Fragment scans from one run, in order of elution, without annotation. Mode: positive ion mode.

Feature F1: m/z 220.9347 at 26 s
w (≤ 5 %):
61.0110; 101.0031; 202.9228
m (5–30 %):
159.0067; 205.9821
s (> 30 %):
90.9766; 161.0022

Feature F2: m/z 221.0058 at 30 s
m (5–30 %):
61.0111; 159.0067; 205.9822
s (> 30 %):
161.0023; 221.0058

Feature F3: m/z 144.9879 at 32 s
w (≤ 5 %):
105.9806
m (5–30 %):
61.0111; 63.9981; 90.9477; 116.9091
s (> 30 %):
62.0189; 79.0214; 114.9861; 123.9914; 134.9197

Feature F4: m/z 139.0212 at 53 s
w (≤ 5 %):
97.9945
m (5–30 %):
61.0111; 76.9984; 86.0036; 88.0000; 95.0088; 97.0076; 108.9959; 118.0015; 120.0016; 125.0106
s (> 30 %):
107.0000; 116.0052

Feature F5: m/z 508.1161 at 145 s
m (5–30 %):
165.0553; 316.0577; 317.0607; 332.1224; 337.1114; 346.1190
s (> 30 %):
331.0813; 332.0843

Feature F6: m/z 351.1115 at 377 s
w (≤ 5 %):
253.0374; 263.0233
m (5–30 %):
102.9700; 181.0858; 264.0191; 272.0676; 281.0333; 283.0486; 301.0593
s (> 30 %):
84.9598; 292.0132; 307.0368

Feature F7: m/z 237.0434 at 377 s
w (≤ 5 %):
222.0200
m (5–30 %):
70.9807; 196.0401; 197.0119; 198.0188; 205.0171; 207.0326; 210.0202; 211.0638; 223.0273; 227.0602; 237.0431
s (> 30 %):
56.9653; 225.0434

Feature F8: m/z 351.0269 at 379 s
m (5–30 %):
84.9598; 181.0859; 264.0179; 272.0684; 283.0485
s (> 30 %):
292.0133; 307.0368

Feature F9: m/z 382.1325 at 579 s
m (5–30 %):
167.0016; 185.0119; 197.0115; 249.0798; 267.0631; 285.1015; 341.1055; 377.1284; 382.1324
s (> 30 %):
267.0903; 359.1168

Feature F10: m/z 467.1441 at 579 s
m (5–30 %):
467.1434
s (> 30 %):
121.0283; 347.1230

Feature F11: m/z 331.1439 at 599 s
w (≤ 5 %):
215.0635; 248.1005
m (5–30 %):
83.0493; 216.0680; 249.1021
s (> 30 %):
229.0861; 230.0894; 231.0918; 331.1443

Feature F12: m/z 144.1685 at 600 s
w (≤ 5 %):
56.9652; 134.0123
m (5–30 %):
102.9703; 120.9809; 121.9660; 122.0193
s (> 30 %):
84.9598

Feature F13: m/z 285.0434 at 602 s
m (5–30 %):
285.0443
s (> 30 %):
56.9653; 253.0496

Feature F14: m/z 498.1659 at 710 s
w (≤ 5 %):
161.1048; 179.0855; 214.0856; 358.1099; 363.7951
m (5–30 %):
370.2025; 396.2168; 438.1448; 498.1682
s (> 30 %):
388.1666; 398.1962; 440.2076

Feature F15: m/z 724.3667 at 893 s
m (5–30 %):
86.0964; 244.1212; 260.1161; 270.1018; 289.1441; 355.1903; 357.2084; 383.1839; 399.1799; 401.1946; 483.2375; 501.2468
s (> 30 %):
196.1330; 288.1117

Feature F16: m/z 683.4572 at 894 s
m (5–30 %):
186.1487; 314.1968
s (> 30 %):
86.0965; 196.1331; 214.1437

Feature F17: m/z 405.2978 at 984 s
w (≤ 5 %):
50.0788
m (5–30 %):
200.9524
s (> 30 %):
64.9777; 405.2986

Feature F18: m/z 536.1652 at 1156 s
w (≤ 5 %):
283.0307
m (5–30 %):
73.0470; 91.0573; 149.0449; 223.0647; 239.0950; 281.0509; 344.9759; 359.0275; 415.0357
s (> 30 %):
167.0554; 299.0617

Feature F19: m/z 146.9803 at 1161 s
w (≤ 5 %):
122.0192
m (5–30 %):
64.9276; 97.0076; 105.9537; 142.0255
s (> 30 %):
123.9643; 124.0148

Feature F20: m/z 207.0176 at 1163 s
m (5–30 %):
116.9720; 156.9906; 165.9909; 184.0013
s (> 30 %):
115.9640; 133.9745

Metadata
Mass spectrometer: Q Exactive
Preparation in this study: Natural product library plates analysed by LC-MS/MS, Q Exactive, positive ionisation mode.
Material: natural product library plate
Method: Q Exactive, positive mode
Title: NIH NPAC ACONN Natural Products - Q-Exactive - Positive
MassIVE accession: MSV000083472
